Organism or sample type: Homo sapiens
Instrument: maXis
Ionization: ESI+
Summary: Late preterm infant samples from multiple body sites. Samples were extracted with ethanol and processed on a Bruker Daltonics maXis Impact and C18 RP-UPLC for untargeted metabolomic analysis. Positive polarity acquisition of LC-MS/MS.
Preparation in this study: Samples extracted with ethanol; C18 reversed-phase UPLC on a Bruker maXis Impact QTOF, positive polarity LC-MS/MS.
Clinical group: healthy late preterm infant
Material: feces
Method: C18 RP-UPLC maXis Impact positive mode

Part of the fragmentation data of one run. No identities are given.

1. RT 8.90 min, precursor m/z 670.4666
670.468; 100
667.511; 10
459.331; 10
407.207; 7
365.142; 5
668.524; 5
447.300; 4
460.340; 4
668.473; 3
505.352; 3

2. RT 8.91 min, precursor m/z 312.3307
149.062; 100
312.330; 78
105.036; 34
88.077; 12
310.314; 7
139.991; 7
150.065; 6
109.102; 5
136.091; 4
123.118; 4

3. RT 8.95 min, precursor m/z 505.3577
505.358; 100
461.336; 2
503.345; 2
503.389; 1

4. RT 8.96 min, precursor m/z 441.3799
441.380; 100
287.242; 11
149.099; 6
135.119; 6
235.172; 5
233.194; 4
423.368; 4
189.166; 4
177.167; 3
109.103; 3

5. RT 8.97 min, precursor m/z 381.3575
159.119; 100
145.103; 81
381.358; 68
133.103; 54
147.119; 37
131.087; 35
109.103; 28
95.087; 26
199.151; 25
173.136; 23

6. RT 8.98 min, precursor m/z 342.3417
105.036; 100
163.078; 71
164.081; 14
106.038; 9
340.402; 6

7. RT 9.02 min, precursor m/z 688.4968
117.094; 100
447.298; 74
505.345; 70
175.136; 61
389.254; 51
264.273; 48
209.082; 44
563.384; 42
227.131; 41
157.125; 40

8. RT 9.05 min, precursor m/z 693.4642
693.466; 100
505.354; 14
691.452; 14
437.221; 8
211.097; 6
506.359; 4
117.093; 3
227.131; 3
483.376; 3
690.473; 3

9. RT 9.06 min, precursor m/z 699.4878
699.490; 100
447.299; 5
117.094; 4
505.348; 3
697.494; 3
389.256; 3
621.427; 3
563.385; 3
175.135; 2
233.179; 2

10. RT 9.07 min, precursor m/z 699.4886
699.489; 100
447.300; 4
389.253; 4
505.342; 4
117.094; 4
175.135; 3
563.385; 3
697.474; 2
184.077; 2
233.176; 2

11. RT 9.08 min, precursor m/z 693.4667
693.466; 100
505.350; 13
691.477; 12
117.093; 8
447.302; 8
437.224; 7
506.358; 7
389.262; 7
175.135; 6
211.098; 6

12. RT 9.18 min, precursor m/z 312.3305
312.331; 100
149.062; 23
105.035; 9
88.077; 6
102.093; 5
144.141; 2
228.240; 2
83.087; 2
74.063; 2
130.122; 2

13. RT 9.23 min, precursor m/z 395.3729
159.119; 100
145.103; 86
395.372; 75
147.119; 44
133.103; 39
131.087; 26
173.134; 24
95.087; 24
157.103; 22
161.135; 20

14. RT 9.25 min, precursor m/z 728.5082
728.510; 100
447.302; 6
117.092; 6
389.256; 5
505.340; 4
563.382; 3
621.427; 3
175.134; 3
337.109; 3
186.124; 2

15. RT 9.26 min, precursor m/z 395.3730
145.103; 100
159.119; 96
395.373; 70
147.119; 56
133.103; 53
131.087; 34
95.087; 28
173.135; 27
105.072; 26
157.103; 26

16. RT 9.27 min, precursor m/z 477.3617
477.362; 100
475.383; 1
475.321; 1

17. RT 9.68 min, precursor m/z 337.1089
337.109; 100
124.088; 29
158.156; 14
261.113; 10
149.062; 9
163.077; 7
200.975; 5
233.080; 5
125.086; 4
217.107; 4

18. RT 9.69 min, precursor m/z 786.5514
786.552; 100
184.076; 11
621.426; 5
447.300; 5
563.386; 5
389.256; 4
117.092; 4
505.341; 4
679.469; 4
186.126; 3

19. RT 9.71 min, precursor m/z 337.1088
337.109; 100
335.187; 10
97.102; 4
135.123; 3

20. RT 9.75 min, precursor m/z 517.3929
233.117; 100
517.394; 30
235.133; 17
234.122; 13

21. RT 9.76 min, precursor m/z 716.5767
264.272; 100
518.500; 31
536.510; 21
265.275; 21
252.272; 20
282.283; 13
519.503; 11
506.500; 10
698.565; 9
537.515; 8

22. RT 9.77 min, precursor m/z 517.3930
233.117; 100
235.133; 36
517.393; 31
234.120; 11
264.270; 9
236.136; 4

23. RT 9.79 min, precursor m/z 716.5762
264.272; 100
518.500; 29
252.272; 22
265.275; 20
536.511; 19
282.283; 14
519.504; 11
506.501; 9
698.564; 8
537.514; 8

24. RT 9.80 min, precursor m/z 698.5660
264.272; 100
518.500; 25
184.075; 20
265.275; 19
252.271; 16
698.566; 11
519.502; 10
282.285; 9
520.513; 8
695.548; 8

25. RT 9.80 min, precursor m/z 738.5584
738.558; 100
184.075; 6
735.505; 3
736.511; 1
185.081; 1
736.042; 1

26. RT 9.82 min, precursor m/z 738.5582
738.558; 100
184.074; 7
735.511; 3
736.512; 2
736.017; 1
411.368; 1
185.079; 1
736.427; 1
262.257; 1
576.502; 1

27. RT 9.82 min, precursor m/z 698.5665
264.272; 100
184.076; 31
518.497; 27
252.271; 20
265.275; 19
695.548; 14
698.568; 13
282.279; 12
696.552; 8
519.504; 7

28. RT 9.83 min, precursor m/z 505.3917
505.393; 100
262.257; 12
503.358; 2
280.270; 2

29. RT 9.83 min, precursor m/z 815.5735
815.571; 100
447.298; 8
621.423; 6
505.340; 6
389.257; 6
634.586; 6
563.383; 6
679.466; 5
175.134; 5
186.126; 4

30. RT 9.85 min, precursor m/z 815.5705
815.571; 100
447.298; 6
634.582; 6
505.339; 5
563.383; 5
621.426; 5
117.093; 5
679.470; 5
389.256; 4
652.595; 4

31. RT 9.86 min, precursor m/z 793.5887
175.134; 100
108.087; 94
117.093; 93
157.124; 62
115.077; 60
233.176; 56
99.082; 56
87.045; 54
137.109; 41
166.129; 23

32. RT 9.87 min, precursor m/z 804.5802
117.093; 100
175.135; 84
447.298; 77
505.341; 68
563.382; 67
389.256; 64
621.424; 56
233.178; 53
157.124; 48
115.077; 44

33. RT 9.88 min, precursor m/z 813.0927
634.586; 100
652.597; 78
505.341; 77
621.424; 74
117.092; 73
447.298; 72
389.254; 66
563.383; 66
679.469; 62
737.510; 54

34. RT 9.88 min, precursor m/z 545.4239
261.149; 100
545.425; 54
262.152; 15
337.109; 5

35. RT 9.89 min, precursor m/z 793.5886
117.093; 100
175.134; 80
108.087; 66
115.076; 58
157.124; 49
87.046; 40
233.178; 40
99.082; 33
137.109; 30
184.076; 18

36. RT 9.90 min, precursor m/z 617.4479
617.446; 100
540.011; 37
477.996; 18
333.170; 16
558.025; 14
615.435; 9
393.978; 8
475.999; 7
413.984; 6
455.992; 6

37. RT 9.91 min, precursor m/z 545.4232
261.150; 100
545.422; 57
262.151; 13
337.109; 8
543.406; 7
411.368; 6
383.339; 4

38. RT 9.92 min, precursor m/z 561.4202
561.419; 100
559.404; 3
282.282; 3
260.241; 2
275.127; 1
310.312; 1
249.111; 1
559.486; 1
337.108; 1
261.245; 1

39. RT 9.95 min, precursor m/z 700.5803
264.272; 100
265.275; 21
520.514; 19
282.282; 15
252.271; 11
682.570; 10
502.505; 8
521.519; 7
683.574; 4
283.286; 3

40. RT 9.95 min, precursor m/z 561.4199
561.419; 100
559.405; 5
249.115; 3
282.283; 3
275.132; 2
310.313; 2
277.144; 1
299.314; 1
558.425; 1
281.300; 1

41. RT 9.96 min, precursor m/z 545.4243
261.149; 100
545.425; 73
262.153; 17
337.106; 10
543.400; 7
259.133; 5
275.161; 4

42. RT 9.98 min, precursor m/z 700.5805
264.272; 100
265.274; 20
520.515; 15
282.282; 14
252.271; 11
682.569; 8
502.505; 6
521.518; 6
683.574; 4

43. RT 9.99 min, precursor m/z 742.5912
262.256; 100
544.515; 25
740.574; 20
263.259; 20
562.525; 19
280.266; 14
250.256; 10
545.517; 9
563.530; 8
724.580; 8

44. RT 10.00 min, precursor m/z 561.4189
561.418; 100
559.402; 3
275.126; 2
262.255; 1

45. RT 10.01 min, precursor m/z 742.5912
262.256; 100
544.515; 25
740.575; 19
263.259; 19
562.525; 17
280.267; 13
250.255; 10
545.520; 8
563.529; 8
724.580; 7

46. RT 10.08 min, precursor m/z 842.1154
117.092; 100
175.134; 80
505.340; 78
621.424; 73
447.298; 72
563.383; 69
389.255; 64
679.468; 63
233.177; 58
186.126; 53

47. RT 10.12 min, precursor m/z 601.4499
317.175; 100
601.449; 31
318.180; 17
411.367; 6
599.434; 4
315.160; 4
319.180; 3

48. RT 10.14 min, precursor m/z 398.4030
97.103; 100
380.393; 96
83.087; 77
135.118; 60
95.086; 53
109.102; 50
137.062; 50
107.088; 45
398.408; 44
159.117; 44

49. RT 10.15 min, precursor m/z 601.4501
411.366; 100
412.370; 31
317.176; 28
601.449; 8
318.178; 5
413.372; 5

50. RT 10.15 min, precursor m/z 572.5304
282.282; 100
554.520; 55
264.272; 47
300.293; 34
555.523; 20
536.506; 19
265.262; 16
252.271; 15
283.283; 14
272.263; 9

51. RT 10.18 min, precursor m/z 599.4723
411.366; 100
412.370; 32
317.175; 11
413.372; 4

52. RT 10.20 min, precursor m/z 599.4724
317.175; 100
411.366; 73
412.369; 21
318.178; 15
315.159; 8
183.102; 6
195.104; 5

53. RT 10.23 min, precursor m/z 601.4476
317.175; 100
411.366; 58
601.450; 49
319.190; 32
318.178; 20
412.369; 18
315.160; 9
599.435; 6
320.192; 5
413.371; 4

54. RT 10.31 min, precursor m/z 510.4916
236.239; 100
264.271; 79
237.243; 22
265.274; 16
282.283; 15
254.250; 15
224.239; 13
252.271; 8
142.941; 4
250.259; 3

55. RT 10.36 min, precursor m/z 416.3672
151.076; 100
416.368; 27
150.069; 19
191.108; 16
152.081; 13
177.091; 6
192.110; 3
123.081; 3

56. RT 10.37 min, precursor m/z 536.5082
262.254; 100
263.258; 25
280.266; 17
250.255; 13
264.269; 6
281.269; 4
518.494; 3
236.239; 3

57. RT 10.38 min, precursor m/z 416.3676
151.076; 100
416.367; 22
150.068; 19
191.108; 18
152.081; 15
177.092; 6
123.081; 3

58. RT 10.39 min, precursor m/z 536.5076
262.255; 100
263.258; 25
280.266; 20
264.270; 13
250.255; 9
381.804; 6
336.806; 5
281.269; 5
426.801; 4
282.280; 3

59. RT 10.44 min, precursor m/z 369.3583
147.119; 100
161.135; 68
369.358; 45
135.119; 44
109.103; 41
95.087; 33
175.151; 32
133.104; 28
119.088; 25
149.135; 23

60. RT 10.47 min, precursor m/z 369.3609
147.120; 100
161.137; 88
109.104; 72
369.362; 58
135.120; 55
95.088; 50
175.151; 33
119.089; 31
133.105; 30
81.072; 30
